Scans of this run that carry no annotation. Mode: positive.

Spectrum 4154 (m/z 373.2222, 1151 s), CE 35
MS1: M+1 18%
109.033   2
119.090   3
137.141   2
193.201   25
211.162   100
235.191   2
253.228   1
295.018   2
299.053   1
319.206   3
329.155   2
337.179   8
355.138   12
357.075   2

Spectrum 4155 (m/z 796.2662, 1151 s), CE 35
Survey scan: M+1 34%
340.187   41
409.002   31
415.013   21
482.710   27
512.238   88
593.533   22
623.467   100
624.547   50
628.005   21
645.595   35
649.393   17
751.532   20
761.599   62
777.980   83

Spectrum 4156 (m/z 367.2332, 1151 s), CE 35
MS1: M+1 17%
169.205   17
187.181   29
201.084   15
205.146   100
293.992   12
321.068   31
323.083   9
331.074   7
335.285   9
348.143   10
349.203   46
350.141   7
351.038   10
352.087   7

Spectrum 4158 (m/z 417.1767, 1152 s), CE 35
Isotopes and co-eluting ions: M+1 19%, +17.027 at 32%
203.130   19
251.132   25
255.212   33
296.999   29
309.136   100
319.930   19
329.039   25
339.237   21
372.944   32
390.083   20
397.246   26
399.092   77
401.080   73
402.043   22

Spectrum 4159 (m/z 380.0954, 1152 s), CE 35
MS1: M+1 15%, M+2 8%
112.054   1
143.081   2
172.993   1
177.155   5
209.059   11
233.993   4
251.017   100
304.992   9
311.908   80
361.966   2

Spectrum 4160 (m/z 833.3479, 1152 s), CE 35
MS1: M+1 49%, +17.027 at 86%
312.012   8
354.827   16
375.059   9
447.156   21
583.556   17
746.023   8
758.389   13
796.093   12
797.090   10
800.565   18
801.624   45
809.328   15
814.921   100
821.904   22

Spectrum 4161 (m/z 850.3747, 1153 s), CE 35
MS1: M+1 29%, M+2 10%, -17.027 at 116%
361.317   16
433.001   13
434.070   100
506.156   15
526.262   20
635.644   8
641.293   60
652.634   33
670.164   18
688.307   39
789.483   25
801.819   15
829.393   13
832.099   21

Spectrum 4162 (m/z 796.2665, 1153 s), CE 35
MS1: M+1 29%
340.656   7
512.320   32
535.152   8
537.549   7
578.586   8
587.912   22
605.390   12
616.149   20
623.360   100
624.454   18
651.963   11
700.182   16
714.218   8
778.220   19

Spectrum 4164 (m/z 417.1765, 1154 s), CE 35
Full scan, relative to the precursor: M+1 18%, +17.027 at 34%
170.132   24
255.223   30
273.142   29
291.330   25
297.188   28
309.013   100
329.003   57
336.283   29
346.430   32
357.063   68
362.781   27
399.063   47
401.307   62
407.971   44

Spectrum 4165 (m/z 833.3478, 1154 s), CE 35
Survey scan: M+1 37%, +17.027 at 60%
416.850   59
447.289   94
653.272   51
671.315   90
695.091   58
760.828   90
775.691   54
792.688   56
797.745   85
801.585   49
805.297   65
814.691   37
815.387   100
822.119   59

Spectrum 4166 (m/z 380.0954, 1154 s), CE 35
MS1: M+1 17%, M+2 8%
112.096   1
129.114   1
130.103   1
131.141   2
143.043   1
148.191   1
177.169   5
209.015   12
233.957   4
251.043   98
287.080   2
305.009   12
311.985   100
362.257   2

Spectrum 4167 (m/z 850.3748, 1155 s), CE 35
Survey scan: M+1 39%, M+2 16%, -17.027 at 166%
433.380   14
434.062   100
476.165   9
506.080   11
526.115   24
632.253   12
641.433   38
670.105   11
688.147   61
703.888   17
734.908   8
763.246   10
787.771   11
832.285   47

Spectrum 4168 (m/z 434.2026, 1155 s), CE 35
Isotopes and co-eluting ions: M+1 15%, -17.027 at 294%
129.114   10
242.818   11
255.024   18
272.764   35
288.096   8
308.947   100
328.291   12
342.078   7
359.001   6
392.937   7
398.955   6
406.969   6
416.236   42
417.084   15

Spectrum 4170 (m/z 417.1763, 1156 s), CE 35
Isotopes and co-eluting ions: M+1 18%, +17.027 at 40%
254.900   46
272.753   50
328.695   100
351.703   37
368.961   50
374.189   45
383.734   56
385.296   32
387.037   38
398.415   73
399.256   100
401.202   46
402.284   51
404.946   57

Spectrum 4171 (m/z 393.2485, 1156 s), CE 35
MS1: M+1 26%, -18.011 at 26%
120.852   1
149.014   2
195.070   19
213.041   100
231.001   3
304.195   2
339.321   2
347.054   1
357.295   2
363.205   1
373.202   4
374.262   11
374.925   80
384.150   1

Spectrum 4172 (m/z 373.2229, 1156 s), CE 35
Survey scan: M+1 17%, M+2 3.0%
109.074   42
155.167   2
193.136   100
211.138   64
217.226   6
235.012   26
253.162   29
277.210   3
280.958   2
295.204   11
301.145   2
319.265   23
337.127   71
355.124   50

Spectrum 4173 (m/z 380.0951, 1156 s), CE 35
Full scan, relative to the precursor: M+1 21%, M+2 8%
143.123   1
177.126   4
188.064   1
209.038   7
233.956   3
251.111   72
305.118   7
311.940   100
362.133   1

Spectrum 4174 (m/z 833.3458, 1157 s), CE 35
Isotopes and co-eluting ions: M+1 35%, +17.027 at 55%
356.122   7
417.105   7
427.438   10
445.086   23
446.034   23
447.296   100
670.817   7
759.018   7
797.118   8
800.482   5
804.923   9
810.469   6
813.040   8
815.055   58

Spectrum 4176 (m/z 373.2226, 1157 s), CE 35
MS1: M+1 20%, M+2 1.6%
121.087   2
137.126   8
155.052   2
165.081   2
193.139   100
211.196   65
217.236   10
235.225   23
253.177   23
277.139   3
295.133   14
319.246   20
337.109   70
355.098   53

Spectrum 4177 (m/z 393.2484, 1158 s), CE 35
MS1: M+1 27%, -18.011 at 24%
150.187   2
195.089   18
201.250   1
213.014   100
214.057   2
231.159   2
321.067   2
347.016   4
349.094   1
357.263   2
361.248   1
374.907   98
375.859   1
384.265   2

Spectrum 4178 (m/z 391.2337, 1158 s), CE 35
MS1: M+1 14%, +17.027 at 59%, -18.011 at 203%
203.010   15
229.194   8
247.202   12
262.259   14
285.236   9
310.190   10
316.693   11
345.268   20
346.967   22
358.062   7
359.374   8
363.059   19
373.204   100
376.159   24

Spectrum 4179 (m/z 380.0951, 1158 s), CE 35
143.157   1
177.150   2
209.082   8
233.923   3
251.009   61
305.026   7
311.968   100
362.124   2

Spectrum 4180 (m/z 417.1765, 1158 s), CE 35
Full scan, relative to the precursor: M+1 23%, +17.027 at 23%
170.034   37
177.069   15
198.210   11
255.072   90
264.952   12
309.026   11
329.222   16
346.819   9
369.089   16
371.300   18
380.201   25
398.857   100
399.989   10
401.075   35

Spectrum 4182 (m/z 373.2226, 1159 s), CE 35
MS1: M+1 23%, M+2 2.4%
123.120   2
137.167   7
155.132   3
165.170   2
193.227   100
211.176   62
217.107   10
235.038   22
253.074   29
281.153   2
295.257   13
319.124   21
337.198   68
355.148   47

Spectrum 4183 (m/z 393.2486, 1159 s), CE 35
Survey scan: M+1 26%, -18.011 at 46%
149.076   3
177.159   28
185.098   2
195.179   14
213.069   90
230.906   4
249.038   2
339.239   4
357.054   11
361.326   3
373.262   3
374.223   16
375.035   100
384.159   3

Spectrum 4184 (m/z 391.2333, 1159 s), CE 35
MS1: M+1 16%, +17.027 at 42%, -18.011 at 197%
229.098   14
277.140   21
291.142   23
334.857   13
345.064   19
346.327   25
347.160   38
355.184   19
358.134   20
362.961   16
364.348   13
373.147   100
375.186   12
376.241   27

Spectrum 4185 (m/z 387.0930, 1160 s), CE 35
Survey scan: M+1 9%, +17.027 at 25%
225.110   82
339.031   11
339.970   12
343.102   20
350.972   84
352.980   13
354.028   64
355.325   15
356.097   39
357.316   7
368.859   90
370.798   23
371.880   100
373.310   10

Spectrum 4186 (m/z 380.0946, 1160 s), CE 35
143.165   1
177.147   3
209.031   8
217.110   1
234.047   3
251.050   55
305.123   7
311.926   100
362.101   2

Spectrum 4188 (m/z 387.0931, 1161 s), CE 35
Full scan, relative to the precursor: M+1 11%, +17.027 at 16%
225.136   51
339.000   11
340.020   7
341.159   4
343.083   9
351.100   70
352.925   11
354.027   73
355.125   10
355.951   45
357.217   6
368.817   65
370.903   13
371.980   100

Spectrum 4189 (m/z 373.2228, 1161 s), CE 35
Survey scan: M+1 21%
109.093   38
137.157   8
155.154   3
175.078   3
193.113   100
211.211   78
217.185   9
235.115   30
253.126   29
281.127   3
295.137   16
319.126   27
337.205   86
355.110   68

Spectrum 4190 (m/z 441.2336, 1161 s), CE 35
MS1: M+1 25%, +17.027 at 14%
308.987   5
355.136   3
367.216   1
367.835   1
379.077   2
380.934   2
395.201   1
397.064   10
398.096   4
405.039   23
412.843   1
422.948   100
423.934   2
426.047   2

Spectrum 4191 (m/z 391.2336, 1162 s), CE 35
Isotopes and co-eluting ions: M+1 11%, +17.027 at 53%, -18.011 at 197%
149.114   18
229.197   24
317.211   35
329.029   16
331.146   28
335.273   13
343.086   15
347.241   50
355.095   33
358.124   13
363.230   15
373.142   100
375.872   17
382.256   31

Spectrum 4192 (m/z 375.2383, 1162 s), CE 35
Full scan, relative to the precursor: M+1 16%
194.076   12
195.210   12
213.190   45
260.965   26
289.070   20
300.849   12
308.030   27
315.274   87
331.192   20
339.183   29
347.031   22
357.126   100
358.176   19
365.804   16

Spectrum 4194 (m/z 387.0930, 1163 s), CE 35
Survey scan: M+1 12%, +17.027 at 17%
225.172   34
339.021   16
340.017   15
343.199   8
350.333   8
351.044   81
352.930   8
353.972   93
355.214   15
355.926   53
368.246   9
368.918   83
371.295   39
371.969   100

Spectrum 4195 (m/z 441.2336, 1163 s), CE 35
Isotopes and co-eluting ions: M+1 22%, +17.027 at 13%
279.091   4
309.000   7
348.310   2
349.138   2
355.192   1
380.919   2
397.035   11
405.062   20
422.979   100
424.301   3
425.182   1
426.363   1

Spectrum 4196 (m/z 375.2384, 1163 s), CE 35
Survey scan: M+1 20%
195.124   23
213.136   71
259.169   26
261.044   19
307.907   32
314.703   33
315.323   97
329.135   21
330.715   15
343.068   28
347.052   25
357.029   100
358.771   37
365.922   39

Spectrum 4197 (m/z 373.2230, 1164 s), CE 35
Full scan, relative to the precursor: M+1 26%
109.118   34
121.153   3
175.198   4
193.135   100
211.214   84
217.199   10
235.131   30
253.180   22
277.247   3
295.180   17
319.208   24
337.183   75
355.147   63
357.281   5

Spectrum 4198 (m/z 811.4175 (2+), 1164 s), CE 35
665.778   7
666.408   5
680.105   45
681.032   11
722.656   14
736.620   100
737.579   15
788.118   17
793.238   8
802.052   5
1065.467   8
1164.589   16
1165.565   8
1221.569   8

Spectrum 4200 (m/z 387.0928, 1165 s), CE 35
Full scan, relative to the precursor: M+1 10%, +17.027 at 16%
177.155   20
207.260   17
225.112   43
333.237   8
338.909   7
339.995   9
351.058   96
353.032   8
354.028   54
355.985   35
368.394   25
369.082   100
370.958   12
371.939   75

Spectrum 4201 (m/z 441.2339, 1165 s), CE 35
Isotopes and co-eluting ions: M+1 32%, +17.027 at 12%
177.080   2
279.190   4
308.997   5
320.998   3
339.056   3
351.017   2
357.158   3
380.952   2
396.404   3
397.212   8
405.052   30
413.047   3
422.974   100
424.186   3

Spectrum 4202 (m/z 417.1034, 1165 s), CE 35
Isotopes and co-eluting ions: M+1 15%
203.152   17
229.267   18
254.232   17
255.142   17
273.256   27
289.090   15
359.279   35
368.413   18
370.060   19
373.178   23
384.823   18
398.212   100
399.237   90
401.175   71

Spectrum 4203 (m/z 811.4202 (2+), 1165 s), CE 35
666.052   12
680.119   48
681.007   8
722.644   13
736.641   100
737.557   17
787.864   10
788.634   11
793.954   5
801.768   5
1065.469   6
1164.539   15
1165.565   10
1221.666   6

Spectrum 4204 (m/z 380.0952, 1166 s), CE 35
177.027   2
209.002   5
234.054   2
251.013   38
305.023   4
311.950   100
362.118   1

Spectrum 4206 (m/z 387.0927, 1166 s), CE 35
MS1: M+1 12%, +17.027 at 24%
177.116   16
207.096   15
225.092   46
333.250   12
350.067   8
351.087   64
352.999   8
353.944   16
355.015   6
355.954   9
368.021   9
369.103   100
370.874   13
371.915   24

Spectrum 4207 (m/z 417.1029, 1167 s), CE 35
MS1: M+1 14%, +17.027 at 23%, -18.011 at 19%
170.113   18
217.108   15
242.988   10
251.951   16
254.872   17
297.294   13
328.967   20
355.951   10
356.940   12
371.118   15
380.239   22
398.192   100
399.048   33
401.039   11

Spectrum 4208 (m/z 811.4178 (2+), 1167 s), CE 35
666.032   12
680.113   45
681.011   12
723.033   8
736.605   100
737.547   15
788.190   20
789.054   6
793.235   7
801.768   7
1065.536   7
1164.545   16
1165.582   11
1221.535   6

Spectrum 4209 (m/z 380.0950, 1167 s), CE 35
177.149   2
208.945   4
234.049   2
251.078   36
305.169   4
311.936   100

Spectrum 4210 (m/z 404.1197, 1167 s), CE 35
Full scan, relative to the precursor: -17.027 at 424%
230.211   43
283.144   22
290.006   64
291.154   100
319.128   31
329.892   38
331.075   87
348.908   23
359.045   38
362.103   27
375.997   28
376.974   42
386.041   37
386.850   23

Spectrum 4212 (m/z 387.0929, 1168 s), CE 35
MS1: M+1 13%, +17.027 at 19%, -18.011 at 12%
149.093   2
189.077   2
207.226   23
225.182   59
267.235   2
333.221   12
339.095   2
351.196   60
354.108   10
355.961   4
368.424   5
369.101   100
371.097   3
371.955   10

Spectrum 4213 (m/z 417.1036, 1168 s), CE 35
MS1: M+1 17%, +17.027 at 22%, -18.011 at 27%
145.086   16
242.206   19
244.779   16
247.293   16
255.103   19
296.196   20
303.164   23
343.161   22
370.912   38
372.971   15
374.397   14
381.291   29
398.943   100
400.705   19

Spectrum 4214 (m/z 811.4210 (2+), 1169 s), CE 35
666.156   15
680.109   49
681.215   7
722.659   12
727.758   5
736.595   100
737.544   19
787.857   7
788.499   11
793.189   6
1065.475   7
1164.583   15
1165.530   9
1221.658   7

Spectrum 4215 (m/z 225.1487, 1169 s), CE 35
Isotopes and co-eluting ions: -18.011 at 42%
123.145   28
189.132   1
207.124   100
209.016   40
210.989   4

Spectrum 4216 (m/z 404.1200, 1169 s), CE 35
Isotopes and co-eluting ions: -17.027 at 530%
144.975   8
177.106   100
202.048   4
230.231   7
282.339   5
283.190   22
290.175   6
290.994   15
330.154   10
332.936   6
362.133   5
375.997   7
386.230   20
386.962   11

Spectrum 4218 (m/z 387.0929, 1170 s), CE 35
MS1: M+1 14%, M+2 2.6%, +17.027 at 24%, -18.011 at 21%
123.148   12
149.156   1
179.155   1
207.121   24
225.117   67
267.099   3
333.208   12
339.938   3
341.309   2
351.068   61
354.097   8
355.771   5
369.105   100
371.805   12

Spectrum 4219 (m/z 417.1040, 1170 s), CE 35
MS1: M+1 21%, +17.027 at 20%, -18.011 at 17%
169.178   9
178.906   11
211.103   11
250.966   11
296.344   9
339.131   12
355.305   12
371.204   13
373.257   25
374.098   18
381.153   27
398.220   48
399.119   100
401.057   17

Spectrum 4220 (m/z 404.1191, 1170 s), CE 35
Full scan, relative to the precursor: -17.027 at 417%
177.039   100
230.199   10
249.175   15
283.059   11
289.787   12
290.948   42
317.681   12
331.116   20
359.699   19
362.252   19
368.386   9
376.005   29
376.816   27
386.352   21

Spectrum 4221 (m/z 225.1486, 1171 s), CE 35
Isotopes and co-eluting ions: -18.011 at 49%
123.161   26
179.114   2
189.140   1
207.141   100
209.001   39
210.955   3

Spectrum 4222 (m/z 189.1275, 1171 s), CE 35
131.132   1
143.174   2
145.104   12
147.141   33
156.125   6
159.074   17
171.127   100
174.218   6

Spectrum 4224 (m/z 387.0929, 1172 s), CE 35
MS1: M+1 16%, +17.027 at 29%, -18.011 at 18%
127.053   2
149.051   1
176.967   1
189.178   2
207.175   20
225.190   47
267.232   3
297.233   1
333.160   12
351.137   64
354.039   5
355.884   4
369.088   100
371.845   9

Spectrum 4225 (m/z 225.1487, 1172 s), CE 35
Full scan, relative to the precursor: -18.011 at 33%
85.117   4
123.165   29
179.144   2
189.170   2
207.147   100
208.263   2
209.056   39
211.059   4

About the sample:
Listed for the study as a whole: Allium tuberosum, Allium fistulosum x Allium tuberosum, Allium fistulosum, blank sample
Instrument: LTQ-FT (Thermo Fisher Scientific)
Run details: cultivar: Kinumidori; organism: Allium tuberosum; tissue: leaf
Title: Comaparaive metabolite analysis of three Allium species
